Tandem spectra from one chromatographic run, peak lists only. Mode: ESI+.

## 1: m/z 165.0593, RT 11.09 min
<mz>84.960 102.970 104.948 106.964 116.986 120.020 120.981 121.016 134.996</mz>
<intensity>100 16 9 10 7 11 5 5 8</intensity>

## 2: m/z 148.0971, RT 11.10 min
<mz>84.960 88.076 102.970 120.981</mz>
<intensity>100 4 16 4</intensity>

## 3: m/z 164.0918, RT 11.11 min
<mz>56.942 68.982 72.937 74.953 86.953 87.972 88.968 90.948 99.935 101.008 104.963 105.935 117.946 118.943 119.019 122.974 131.961 132.958 135.957 137.029 149.973 150.969</mz>
<intensity>11 9 22 16 8 9 29 25 42 18 100 17 47 15 65 20 14 27 14 9 11 25</intensity>

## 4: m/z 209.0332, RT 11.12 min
<mz>84.960 98.987 100.958 102.970 117.000 120.981 144.991 162.999 177.009 181.009</mz>
<intensity>100 6 4 14 4 4 13 32 6 4</intensity>

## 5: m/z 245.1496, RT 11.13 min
<mz>55.934 84.960 157.097 168.925 171.004 183.912 185.927 186.935 198.986 199.944 201.922 203.938 213.001 213.042 213.959 217.033 217.954 219.932 230.956 231.051 231.970 245.149</mz>
<intensity>3 4 12 3 6 46 5 3 7 12 21 9 2 3 14 3 26 5 3 7 13 100</intensity>

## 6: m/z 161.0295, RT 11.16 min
<mz>96.938 97.004 103.939 113.019 114.948 115.014 119.018 119.032 119.951 127.035 129.030 132.958 133.025 146.971 146.993 147.017 147.041 159.013</mz>
<intensity>17 4 4 14 12 100 6 3 3 44 96 20 19 16 4 10 12 12</intensity>

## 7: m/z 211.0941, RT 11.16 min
<mz>80.948 81.070 84.959 86.955 95.086 104.964 123.044 123.116 132.903 132.959 150.969 151.111 153.055 175.148 178.990 179.105 181.050 182.983 183.912 193.125 196.997 211.091</mz>
<intensity>22 11 28 15 9 9 13 8 19 11 15 11 23 8 9 14 25 8 8 13 27 100</intensity>

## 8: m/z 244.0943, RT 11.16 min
<mz>74.060 84.960 90.976 157.098 168.975 175.112 181.916 184.942 185.909 197.946 198.989 199.023 199.064 199.928 211.966 212.999 213.040 215.961 217.030 226.221 230.955 231.050</mz>
<intensity>56 68 27 44 22 26 100 27 33 35 97 29 27 52 33 22 40 59 46 45 26 56</intensity>

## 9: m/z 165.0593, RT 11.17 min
<mz>84.960 102.970 104.948 106.964 116.986 120.020 120.981 121.016 134.996</mz>
<intensity>100 16 10 10 7 12 5 5 8</intensity>

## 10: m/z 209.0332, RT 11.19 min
<mz>84.960 98.987 100.958 102.970 116.997 120.981 144.990 162.998 177.009 181.009</mz>
<intensity>100 7 3 14 3 3 13 30 5 4</intensity>

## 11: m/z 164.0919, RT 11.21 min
<mz>56.942 68.982 72.937 74.953 86.953 87.972 88.968 90.948 99.935 101.008 104.963 105.935 117.946 118.943 119.019 122.974 131.962 132.958 135.957 137.029 149.973 150.969</mz>
<intensity>12 11 24 20 11 11 37 24 49 24 100 18 47 15 72 19 16 30 11 9 12 25</intensity>

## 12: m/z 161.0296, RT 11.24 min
<mz>96.938 97.004 103.939 113.019 114.948 115.015 116.966 119.018 119.951 127.035 129.030 132.958 133.025 133.065 146.972 147.017 147.041 159.013</mz>
<intensity>18 4 3 16 14 100 3 5 3 43 97 20 19 3 18 10 12 10</intensity>

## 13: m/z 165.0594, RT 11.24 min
<mz>84.960 102.970 104.948 104.963 105.965 106.964 116.986 120.020 120.981 121.016 134.996 138.031</mz>
<intensity>100 17 11 3 3 11 7 12 6 6 8 3</intensity>

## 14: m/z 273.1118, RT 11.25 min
<mz>56.965 84.959 115.007 129.022 131.038 131.059 147.032 149.048 167.059 189.043 189.079 203.096 207.090 215.057 229.075 232.934 242.927 243.089 247.122 261.042 261.100 265.132</mz>
<intensity>4 15 6 8 34 5 6 35 5 5 56 4 31 4 11 6 20 6 100 7 6 13</intensity>

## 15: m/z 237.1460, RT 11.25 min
<mz>84.960 90.978 133.104 137.097 144.992 163.004 174.956 177.010 179.072 179.109 190.952 190.998 192.964 204.967 205.014 206.984 208.961 218.980 222.974 223.134 223.978 237.150</mz>
<intensity>13 8 3 3 3 7 7 2 2 5 6 18 22 11 13 7 14 2 32 3 4 100</intensity>

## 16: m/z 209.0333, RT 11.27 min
<mz>84.960 98.987 100.958 102.970 117.000 120.981 144.990 162.999 177.010 181.008</mz>
<intensity>100 6 3 15 4 3 12 33 5 4</intensity>

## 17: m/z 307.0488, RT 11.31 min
<mz>56.965 84.960 84.997 90.977 103.006 165.048 197.013 207.030 214.919 225.044 232.928 239.059 243.052 246.948 250.938 251.023 265.041 269.033 275.114 283.049 289.140 307.049</mz>
<intensity>7 43 6 5 13 13 4 38 5 99 28 6 22 6 13 56 6 93 6 10 5 100</intensity>

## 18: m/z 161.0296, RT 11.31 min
<mz>88.022 96.937 97.004 113.019 114.948 115.014 119.016 119.951 127.035 129.030 132.958 133.025 133.062 146.972 147.017 147.041 159.013</mz>
<intensity>3 18 4 15 14 100 7 4 43 93 21 19 3 17 10 11 11</intensity>

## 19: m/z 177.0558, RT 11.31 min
<mz>84.960 85.963 88.022 116.071 118.086 132.957 149.023 150.027 151.029</mz>
<intensity>17 5 3 3 10 7 26 100 3</intensity>

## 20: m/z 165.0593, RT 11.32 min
<mz>84.960 102.970 104.948 106.964 116.986 120.020 120.981 121.016 134.996</mz>
<intensity>100 16 10 11 7 12 6 6 8</intensity>

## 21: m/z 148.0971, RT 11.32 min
<mz>84.960 88.076 102.970 120.981 121.027</mz>
<intensity>100 4 15 4 10</intensity>

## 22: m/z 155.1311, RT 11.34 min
<mz>60.081 80.993 90.903 95.008 99.003 106.943 108.959 113.019 123.003 127.034 141.013</mz>
<intensity>10 3 4 6 10 11 12 100 10 11 56</intensity>

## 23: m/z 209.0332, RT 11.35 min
<mz>84.960 98.986 100.958 102.970 117.000 120.981 144.990 162.999 163.038 177.009 181.007</mz>
<intensity>100 6 3 15 4 4 12 32 3 6 4</intensity>

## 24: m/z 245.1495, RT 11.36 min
<mz>84.959 157.098 167.918 168.924 183.912 185.928 186.935 198.984 199.023 199.944 201.922 203.938 212.945 213.000 213.959 217.034 217.953 219.933 227.974 231.049 231.969 245.148</mz>
<intensity>4 10 3 3 38 4 3 7 2 13 18 9 2 2 14 4 26 6 2 6 15 100</intensity>

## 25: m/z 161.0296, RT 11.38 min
<mz>96.938 97.004 113.019 114.948 115.015 116.964 119.019 119.951 127.035 129.030 132.958 133.025 146.971 146.993 147.019 147.041 159.013</mz>
<intensity>19 3 14 14 100 3 7 4 44 96 20 18 16 3 8 12 10</intensity>

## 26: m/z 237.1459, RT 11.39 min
<mz>84.959 90.976 123.042 137.096 144.992 163.001 172.983 174.954 177.089 179.106 188.967 190.951 190.995 192.965 204.964 205.010 205.121 206.980 208.959 222.975 223.977 237.149</mz>
<intensity>11 9 3 3 3 9 3 7 3 6 3 9 17 21 12 13 3 7 16 34 3 100</intensity>

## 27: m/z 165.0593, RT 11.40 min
<mz>84.960 102.970 104.948 105.965 106.964 116.986 120.020 120.981 121.016 134.996 138.030</mz>
<intensity>100 17 11 3 11 7 13 6 6 8 3</intensity>

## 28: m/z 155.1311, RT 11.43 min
<mz>60.081 80.992 90.903 95.008 99.003 106.943 108.959 113.019 123.003 127.035 141.013</mz>
<intensity>11 3 3 6 9 12 11 100 8 10 54</intensity>

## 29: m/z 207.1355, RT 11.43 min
<mz>84.959 98.960 100.991 102.970 128.957 142.949 145.962 146.967 146.996 147.118 160.960 161.011 164.977 165.008 174.978 177.956 178.956 179.956 190.033 192.969 193.973 207.136</mz>
<intensity>49 63 10 8 8 31 7 21 14 7 60 10 21 21 7 10 46 9 6 40 8 100</intensity>

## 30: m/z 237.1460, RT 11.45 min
<mz>84.960 90.977 125.095 144.993 163.003 174.954 177.009 177.130 179.109 190.952 190.998 192.964 204.967 205.014 205.968 206.981 208.961 218.981 219.139 222.974 223.978 237.149</mz>
<intensity>11 8 2 3 8 5 3 3 5 7 17 19 10 11 2 6 14 3 2 29 4 100</intensity>

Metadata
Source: Mus musculus
MS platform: Q Exactive HF
Study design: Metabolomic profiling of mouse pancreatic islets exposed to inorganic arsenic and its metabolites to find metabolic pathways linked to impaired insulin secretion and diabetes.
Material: pancreatic islets
Data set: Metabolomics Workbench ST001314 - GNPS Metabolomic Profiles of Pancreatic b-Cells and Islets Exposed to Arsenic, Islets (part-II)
